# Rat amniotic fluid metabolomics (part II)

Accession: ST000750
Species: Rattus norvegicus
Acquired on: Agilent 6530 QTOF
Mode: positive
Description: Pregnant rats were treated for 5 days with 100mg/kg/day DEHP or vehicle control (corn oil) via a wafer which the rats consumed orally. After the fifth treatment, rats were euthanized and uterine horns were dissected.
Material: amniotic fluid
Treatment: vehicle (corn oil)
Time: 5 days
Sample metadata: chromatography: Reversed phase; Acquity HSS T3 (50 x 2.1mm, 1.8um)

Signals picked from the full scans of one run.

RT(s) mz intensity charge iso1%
11 184.988 1.9e3 - -
14 126.087 2.3e3 - -
14 130.006 2.1e3 - -
16 179.990 2.2e3 - -
18 126.979 4.6e3 - -
19 184.987 1.9e3 - -
23 126.977 4.8e3 - -
24 130.003 2.6e3 - -
29 141.006 6.1e3 - -
29 99.979 2.5e3 - -
29 129.019 2.2e3 - -
29 128.020 1.0e4 - -
29 251.160 1.0e4 - -
29 66.020 6.9e3 - -
29 142.034 6.5e3 - -
29 114.988 6.1e3 - -
29 68.983 5.7e3 - -
29 169.046 2.6e3 - -
29 255.939 2.5e3 - -
29 130.016 2.1e3 - -
29 153.143 2.1e3 - -
29 89.108 1.9e3 - -
30 225.988 1.2e4 - -
30 224.991 1.1e4 - -
30 265.016 7.3e3 - -
30 72.081 4.0e3 - -
30 267.015 2.8e3 - -
30 156.015 2.6e3 - -
30 183.968 2.3e3 - -
30 270.947 2.0e3 - -
30 70.065 3.2e3 - -
30 268.946 2.5e3 - -
31 237.070 9.2e3 - -
31 115.086 8.5e3 - -
31 129.103 7.7e3 - -
31 250.951 3.0e3 - -
31 373.045 1.1e4 - -
31 204.957 1.1e4 - -
31 441.033 9.0e3 - -
31 64.016 8.0e3 - -
31 644.998 7.6e3 - -
31 473.145 7.5e3 - -
31 577.009 6.9e3 - -
31 609.118 6.6e3 - -
31 305.057 6.4e3 - -
31 541.133 5.3e3 - -
31 677.107 4.0e3 - -
32 631.113 1.2e4 - -
32 408.921 1.1e4 1 19
32 155.079 1.1e4 - -
32 313.036 9.8e3 - -
32 563.128 9.7e3 1 21
32 340.933 8.1e3 - -
32 938.937 7.9e3 - -
32 476.909 6.2e3 - -
32 767.086 5.1e3 - -
32 245.049 4.4e3 - -
32 478.998 2.8e3 - -
32 916.948 2.8e3 - -
32 275.037 2.4e3 - -
32 411.013 2.0e3 - -
32 185.070 2.0e3 - -
32 177.061 1.1e4 - -
32 378.902 7.5e3 - -
32 343.026 7.1e3 - -
32 174.938 5.4e3 - -
32 106.951 4.7e3 - -
32 381.023 3.3e3 - -
33 274.883 6.4e3 - -
33 641.231 5.7e3 - -
33 405.158 3.4e3 - -
33 709.221 3.4e3 - -
34 207.051 1.1e4 - -
34 573.241 7.5e3 1 40
34 663.223 6.6e3 - -
34 513.232 6.0e3 - -
34 450.753 5.9e3 - -
34 443.125 4.5e3 - -
34 731.205 3.6e3 - -
34 578.696 3.2e3 - -
34 256.820 8.7e3 - -
34 198.862 8.1e3 - -
34 254.824 7.7e3 - -
34 196.865 7.4e3 - -
34 140.904 4.7e3 - -
34 258.818 4.7e3 - -
34 324.809 4.6e3 - -
34 200.040 3.8e3 - -
34 442.721 3.7e3 - -
34 322.811 3.7e3 - -
34 500.680 2.9e3 - -
34 498.684 2.9e3 - -
34 372.736 2.6e3 - -
34 438.727 2.0e3 - -
35 179.090 3.7e3 - -
35 326.805 2.5e3 - -
35 526.771 2.4e3 - -
37 892.551 2.1e3 - -
37 241.007 2.0e3 - -
37 378.905 1.2e4 - -
37 376.907 1.1e4 - -
37 320.946 1.1e4 - -
37 494.827 1.0e4 - -
37 151.122 9.1e3 - -
37 163.094 7.3e3 - -
37 492.828 6.0e3 - -
37 496.823 6.0e3 - -
37 372.719 5.9e3 - -
37 314.759 5.5e3 - -
37 175.036 5.5e3 - -
38 235.143 1.2e4 - -
38 223.069 8.4e3 - -
38 114.047 5.6e3 - -
38 211.995 3.4e3 - -
38 225.108 2.8e3 - -
38 293.932 2.5e3 - -
38 129.046 2.4e3 - -
38 322.087 2.2e3 - -
39 263.125 1.1e4 - -
39 275.931 9.0e3 - -
39 375.129 5.9e3 1 24
39 332.074 3.6e3 - -
39 173.070 1.1e4 - -
39 387.152 7.2e3 - -
39 188.074 3.0e3 - -
39 328.071 2.7e3 - -
39 296.088 2.0e3 - -
40 527.144 2.4e3 - -
40 131.096 4.3e3 - -
41 194.025 4.0e3 - -
41 375.047 3.6e3 - -
41 337.912 3.4e3 - -
41 345.174 2.1e3 - -
41 178.115 6.9e3 - -
41 280.130 4.4e3 - -
41 190.937 2.1e3 - -
42 159.113 7.1e3 - -
42 376.053 6.6e3 - -
42 176.045 2.6e3 - -
42 455.994 2.4e3 - -
43 130.043 1.1e4 1 9
43 451.003 1.0e4 1 16
43 169.052 8.7e3 - -
43 429.020 8.0e3 - -
43 472.984 7.1e3 1 17
43 316.936 6.9e3 - -
43 198.032 4.5e3 - -
43 310.108 4.5e3 - -
43 252.966 4.2e3 - -
43 439.037 4.1e3 - -
43 155.039 3.1e3 - -
43 665.016 2.7e3 - -
43 923.013 2.5e3 - -
43 188.169 2.5e3 - -
43 142.042 2.1e3 - -
43 338.917 1.9e3 - -
43 169.085 6.6e3 - -
43 230.985 4.8e3 - -
43 74.058 4.6e3 - -
43 383.107 4.2e3 - -
43 79.016 3.0e3 - -
43 708.977 2.2e3 - -
44 408.028 2.5e3 - -
44 119.012 2.5e3 - -
45 197.093 3.0e3 - -
45 306.002 2.9e3 - -
45 262.040 2.4e3 - -
45 144.987 2.2e3 - -
45 110.007 1.9e3 - -
46 156.075 7.8e3 - -
46 148.982 3.3e3 - -
46 76.996 2.7e3 - -
47 187.056 1.1e4 - -
47 229.118 5.1e3 - -
47 166.076 2.5e3 - -
47 154.057 2.4e3 - -
47 211.997 2.0e3 - -
47 174.995 9.4e3 - -
47 219.026 6.7e3 - -
47 170.017 6.4e3 - -
47 249.107 4.4e3 - -
47 164.920 3.2e3 - -
47 251.980 2.7e3 - -
47 247.026 2.5e3 - -
47 135.104 2.1e3 - -
48 249.112 4.6e3 - -
48 365.057 2.2e3 - -
48 265.020 2.0e3 - -
48 160.130 7.3e3 1 16
48 233.982 6.1e3 - -
48 374.100 1.9e3 - -
49 91.037 3.4e3 - -
49 167.090 2.2e3 - -
49 333.084 1.9e3 - -
49 205.033 5.8e3 - -
49 282.051 2.7e3 - -
49 471.176 2.1e3 - -
50 509.158 3.0e3 - -
50 267.127 2.0e3 - -
50 245.184 6.5e3 1 22
50 325.040 6.1e3 - -
50 303.056 5.9e3 - -
50 493.163 5.0e3 - -
50 281.075 4.0e3 - -
50 142.939 3.3e3 - -
50 190.080 3.2e3 - -
50 128.984 2.7e3 - -
50 129.517 2.6e3 - -
50 313.069 2.6e3 - -
51 264.043 2.5e3 - -
51 162.050 9.4e3 1 10
51 155.041 7.0e3 - -
51 173.088 3.5e3 - -
52 214.012 8.0e3 - -
52 219.096 5.0e3 - -
52 217.126 3.2e3 - -
52 246.067 2.8e3 - -
52 235.997 2.8e3 - -
52 115.049 2.8e3 - -
52 217.067 6.3e3 - -
52 146.027 5.9e3 - -
52 57.057 3.0e3 - -
52 287.205 2.4e3 - -
52 227.074 2.2e3 - -
53 322.077 2.2e3 - -
53 211.104 5.4e3 - -
54 248.064 8.2e3 - -
54 267.058 8.2e3 - -
54 74.023 4.9e3 - -
54 344.061 2.7e3 - -
54 245.078 2.6e3 - -
54 348.069 6.7e3 1 27
54 269.075 2.8e3 - -
54 367.156 2.8e3 1 33
54 268.058 2.0e3 - -
55 475.154 1.1e4 1 24
55 405.172 3.1e3 - -
55 126.052 2.4e3 - -
55 196.074 1.9e3 - -
55 113.049 3.7e3 - -
55 216.206 2.8e3 - -
56 168.064 8.8e3 - -
56 315.226 8.7e3 1 23
56 266.051 6.3e3 - -
56 386.117 3.7e3 - -
56 213.038 2.9e3 - -
56 265.024 2.2e3 - -
57 188.100 5.5e3 - -
57 288.118 4.4e3 - -
57 486.169 3.6e3 - -
57 167.055 3.1e3 - -
57 185.983 2.1e3 - -
57 327.078 4.7e3 - -
57 518.129 2.4e3 1 33
57 198.035 2.3e3 - -
58 189.132 8.3e3 - -
58 305.097 6.8e3 - -
58 233.985 6.2e3 - -
58 220.034 5.6e3 - -
58 128.985 4.0e3 - -
58 61.010 3.1e3 - -
58 278.036 3.1e3 - -
58 206.051 2.7e3 - -
58 369.077 2.6e3 - -
58 87.025 2.5e3 - -
58 550.152 2.5e3 1 45
58 582.173 2.2e3 - -
58 337.056 2.0e3 - -
58 219.017 7.7e3 - -
58 110.011 6.9e3 - -
58 299.107 4.3e3 1 20
58 302.119 3.3e3 - -
58 176.119 2.7e3 - -
58 195.065 2.6e3 - -
58 190.129 1.9e3 - -
58 365.141 1.9e3 - -
59 343.159 5.9e3 - -
59 310.061 3.5e3 - -
59 155.042 2.8e3 - -
59 213.120 2.1e3 - -
59 203.145 1.9e3 - -
59 147.040 9.7e3 - -
59 170.012 9.2e3 - -
59 114.054 7.5e3 - -
59 169.039 7.3e3 - -
59 282.118 7.1e3 1 20
59 262.126 4.7e3 - -
59 176.030 3.7e3 - -
60 116.101 7.6e3 - -
60 58.064 3.3e3 - -
60 412.056 2.1e3 1 31
60 236.997 5.9e3 - -
60 230.991 2.6e3 - -
60 139.001 2.1e3 - -
61 258.109 5.5e3 - -
61 136.507 4.3e3 - -
61 321.012 2.6e3 - -
61 161.008 2.5e3 - -
61 140.987 2.0e3 - -
61 219.091 1.9e3 - -
61 113.504 2.2e3 - -
61 272.008 1.9e3 - -
62 318.117 1.0e4 - -
62 255.136 8.9e3 1 18
62 249.051 5.6e3 - -
62 168.025 2.6e3 - -
62 198.074 2.3e3 - -
62 125.067 1.9e3 - -
63 145.030 2.2e3 - -
63 247.013 2.7e3 - -
63 90.501 2.4e3 - -
63 319.120 2.2e3 - -
64 156.980 4.2e3 - -
64 295.066 3.2e3 1 30
64 198.005 3.0e3 - -
64 162.996 2.8e3 - -
64 338.055 2.8e3 - -
64 86.059 3.7e3 - -
65 202.110 5.6e3 - -
65 190.141 3.0e3 - -
65 143.030 2.8e3 - -
65 280.092 2.7e3 - -
65 145.035 2.6e3 - -
66 331.132 5.6e3 - -
67 168.018 3.3e3 - -
67 167.065 2.9e3 - -
67 174.034 2.9e3 - -
67 188.054 4.0e3 - -
67 122.026 2.0e3 - -
69 256.138 2.2e3 - -
70 84.044 9.5e3 1 12
70 214.003 5.3e3 - -
70 226.056 2.8e3 - -
70 135.009 2.5e3 - -
70 91.018 7.9e3 - -
70 148.097 3.5e3 - -
70 111.531 3.0e3 - -
70 182.983 2.5e3 - -
70 259.095 2.5e3 - -
70 530.143 1.9e3 - -
70 125.528 1.9e3 - -
70 107.069 1.9e3 - -
71 191.022 5.6e3 - -
71 168.013 3.3e3 - -
71 349.070 2.2e3 - -
71 105.015 2.1e3 - -
72 110.007 2.9e3 - -
72 97.970 2.0e3 - -
72 269.158 2.0e3 - -
73 169.054 2.8e3 - -
73 144.105 2.3e3 - -
73 114.054 5.8e3 - -
73 90.053 4.8e3 - -
74 172.975 4.1e3 - -
74 167.012 2.3e3 - -
74 141.957 9.5e3 - -
74 202.115 6.3e3 - -
74 153.038 6.1e3 - -
74 158.002 2.5e3 - -
75 147.070 9.6e3 - -
75 160.104 8.4e3 - -
75 317.993 2.4e3 - -
75 310.057 2.0e3 - -
76 231.141 6.4e3 - -
76 229.151 4.2e3 - -
76 266.031 5.9e3 - -
76 185.077 2.9e3 - -
76 95.046 2.0e3 - -
77 147.065 1.1e4 - -
77 582.173 1.1e4 1 35
77 363.151 9.7e3 - -
77 220.034 7.6e3 - -
77 499.067 6.8e3 1 28
77 324.072 2.8e3 - -
77 598.144 1.9e3 - -
77 170.089 4.8e3 - -
77 385.134 4.4e3 1 22
77 401.100 3.8e3 - -
77 120.058 3.2e3 - -
77 338.051 2.5e3 - -
78 213.122 4.8e3 - -
78 243.114 2.4e3 - -
79 483.219 1.0e4 1 29
79 505.200 5.2e3 1 24
79 229.153 3.9e3 - -
80 267.058 7.5e3 - -
80 171.062 4.3e3 - -
80 280.083 3.1e3 - -
80 245.079 2.9e3 - -
80 162.529 2.1e3 - -
80 113.035 6.3e3 - -
80 221.090 3.3e3 - -
80 375.117 1.9e3 - -
81 202.118 2.6e3 - -
81 140.069 2.6e3 - -
82 267.143 3.0e3 - -
82 156.078 2.5e3 - -
82 145.046 2.0e3 - -
82 206.102 5.6e3 - -
82 247.050 3.6e3 - -
